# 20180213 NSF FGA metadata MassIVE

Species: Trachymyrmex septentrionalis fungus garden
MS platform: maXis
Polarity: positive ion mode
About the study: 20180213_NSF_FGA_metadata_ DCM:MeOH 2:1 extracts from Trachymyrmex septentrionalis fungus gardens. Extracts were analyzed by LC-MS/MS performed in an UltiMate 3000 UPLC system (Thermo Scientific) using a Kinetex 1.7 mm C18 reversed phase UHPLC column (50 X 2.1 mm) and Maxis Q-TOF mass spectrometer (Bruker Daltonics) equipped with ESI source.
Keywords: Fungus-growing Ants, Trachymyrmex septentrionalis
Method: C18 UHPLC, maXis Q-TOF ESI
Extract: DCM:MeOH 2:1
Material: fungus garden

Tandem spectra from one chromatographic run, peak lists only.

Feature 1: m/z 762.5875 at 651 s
124.087:37 207.092:51 215.988:56 235.102:38 262.117:44 326.785:50 418.284:48 428.240:40 538.339:87 548.389:65 650.456:41 651.465:98 652.461:67 684.483:42 725.048:43 759.570:66 760.580:73 762.584:1000

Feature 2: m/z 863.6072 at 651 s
195.072:323 250.089:334 265.158:316 287.083:347 331.113:298 425.196:316 437.020:291 535.286:421 655.545:628 656.543:330 679.419:428 784.738:428 803.507:337 806.635:319 819.639:358 824.965:298 829.596:291 861.567:1000

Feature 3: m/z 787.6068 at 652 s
189.122:14 229.049:12 325.278:15 431.390:13 458.958:13 507.372:12 567.857:13 569.456:15 606.392:12 719.403:13 721.996:13 744.503:16 785.180:14 785.494:16 785.553:35 785.598:16 786.009:23 787.605:1000

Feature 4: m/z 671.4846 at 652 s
107.087:68 118.959:48 179.064:41 261.147:52 301.197:37 315.222:47 548.029:41 603.499:1000 603.765:38 604.501:466 605.509:159 605.791:51 606.511:46 628.989:44 667.933:51 669.450:77 669.511:41 669.616:51

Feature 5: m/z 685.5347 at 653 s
151.043:7 164.066:8 201.031:8 239.091:11 252.020:7 279.093:7 315.238:6 341.025:6 356.187:8 359.033:10 360.032:8 389.266:6 401.282:7 559.405:11 560.453:6 615.497:9 683.635:15 685.535:1000

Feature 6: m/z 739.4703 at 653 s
125.052:101 158.969:93 181.084:88 187.132:112 200.029:94 217.207:138 266.282:87 273.266:76 312.295:104 512.130:75 603.492:1000 604.442:127 604.487:228 698.964:74 735.824:95 737.452:181 737.519:85 737.588:104

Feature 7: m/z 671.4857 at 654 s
137.019:38 178.995:47 191.142:37 301.209:91 313.206:73 489.308:30 555.487:29 602.726:27 603.494:1000 604.434:48 604.498:558 605.503:240 606.501:31 606.524:42 610.610:40 630.990:27 631.959:28 668.612:43

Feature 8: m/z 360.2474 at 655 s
115.962:511 139.114:750 212.999:909 246.032:852 249.029:682 281.077:523 291.064:1000 291.189:568 314.178:647 321.146:443 323.169:636 329.172:591

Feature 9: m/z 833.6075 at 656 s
149.133:142 205.124:104 221.080:105 239.098:146 254.981:102 267.081:158 267.209:102 280.095:147 379.197:115 422.163:118 431.070:133 557.286:91 603.482:115 641.549:114 829.640:82 830.526:102 831.625:1000 833.604:803

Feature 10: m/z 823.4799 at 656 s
175.939:757 215.065:550 223.991:571 243.078:614 263.134:500 336.153:478 355.126:650 600.519:478 603.505:1000 629.532:643 654.381:678 706.326:529 731.168:700 764.535:507 820.591:543 821.048:500 821.534:600 821.922:521

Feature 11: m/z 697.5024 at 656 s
313.228:59 327.079:59 387.228:51 394.329:61 395.139:56 457.807:58 496.778:57 576.496:88 598.480:61 603.556:59 629.006:58 629.510:1000 630.516:401 631.518:146 632.923:64 633.639:67 646.417:56 654.490:58

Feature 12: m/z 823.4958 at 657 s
119.959:51 135.124:64 198.081:61 198.997:50 251.096:46 307.266:50 457.314:61 604.506:55 686.083:72 734.384:62 741.242:49 768.406:52 819.634:63 820.569:108 821.112:74 821.479:49 821.559:129 823.486:1000
